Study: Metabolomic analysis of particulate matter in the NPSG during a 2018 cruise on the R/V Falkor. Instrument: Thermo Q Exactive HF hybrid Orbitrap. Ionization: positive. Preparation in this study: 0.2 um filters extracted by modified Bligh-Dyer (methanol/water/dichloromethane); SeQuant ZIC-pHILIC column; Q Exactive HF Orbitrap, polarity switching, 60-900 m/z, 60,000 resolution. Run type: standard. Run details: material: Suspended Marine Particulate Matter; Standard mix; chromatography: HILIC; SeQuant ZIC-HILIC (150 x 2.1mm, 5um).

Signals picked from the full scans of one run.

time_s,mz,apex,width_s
3,214.090,2.9e7,5
5,83.015,1.7e6,3
5,100.040,9.8e5,4
5,99.056,7.5e5,4
5,89.035,7.1e5,3
5,75.056,4.9e5,4
5,195.088,3.7e5,4
5,88.051,2.6e5,10
5,102.055,2.5e5,4
5,253.216,2.3e5,4
5,85.040,2.0e5,6
5,60.045,2.0e5,9
5,72.045,1.8e5,5
5,117.103,1.8e5,4
5,130.050,1.5e5,5
6,128.954,1.2e7,4
6,74.097,8.6e6,4
6,164.067,4.6e6,3
6,62.982,2.8e6,4
6,186.944,2.3e6,3
6,120.973,2.1e6,3
6,141.113,1.5e6,3
6,118.087,1.0e6,133
6,88.076,1.0e6,32
6,72.081,9.5e5,5
6,139.018,8.3e5,3
6,139.123,7.2e5,3
6,101.108,6.3e5,3
6,113.108,6.0e5,4
6,69.045,5.4e5,4
6,86.061,4.9e5,5
6,124.004,4.7e5,3
6,123.007,4.5e5,3
6,125.108,4.3e5,3
6,139.050,4.2e5,4
6,95.044,3.9e5,3
6,90.092,3.6e5,3
6,100.113,3.4e5,4
6,271.227,3.4e5,5
6,297.242,3.0e5,4
6,114.055,2.7e5,4
6,95.061,2.4e5,6
6,109.076,2.2e5,6
6,316.285,2.1e5,3
6,97.040,2.1e5,5
6,140.107,2.0e5,3
6,330.264,1.9e5,3
6,94.547,1.8e5,5
6,138.055,1.7e5,5
6,96.045,1.6e5,5
6,313.144,1.5e5,4
6,136.087,1.4e5,4
6,96.081,1.2e5,80
7,307.097,5.0e5,3
7,215.070,5.0e5,4
8,296.046,3.6e6,29
8,341.104,2.6e5,6
8,383.399,1.6e5,8
9,269.035,4.6e5,22
10,61.040,1.0e6,100
10,272.970,3.6e5,122
10,125.060,2.9e5,507
14,364.233,1.7e5,121
15,306.191,2.2e5,130
15,357.099,1.9e5,53
17,350.217,1.5e5,138
17,116.107,3.0e5,153
19,282.279,8.8e5,130
19,171.102,3.6e5,505
19,195.138,2.4e5,448
19,280.263,2.0e5,131
19,304.175,1.8e5,450
20,215.164,1.5e5,125
24,276.181,1.5e5,198
25,320.207,2.2e5,423
31,241.144,2.0e5,426
32,179.107,3.2e5,498
33,153.091,3.8e5,525
39,336.202,3.5e5,414
41,181.122,3.1e5,485
44,276.196,3.8e5,483
44,170.089,1.3e5,98
45,123.081,2.4e6,489
45,239.128,1.7e5,483
45,253.143,1.5e5,429
46,137.096,5.1e5,507
48,283.283,1.8e5,121
49,223.977,3.9e5,449
49,112.076,2.8e5,503
52,124.084,2.3e5,432
52,121.101,4.6e5,507
53,225.112,1.9e5,433
63,141.091,3.5e5,499
66,128.954,6.5e5,5
66,87.092,4.0e5,6
66,62.982,1.9e5,7
75,373.093,2.0e5,62
76,265.004,1.1e6,505
77,250.988,1.5e7,690
77,338.342,2.5e6,132
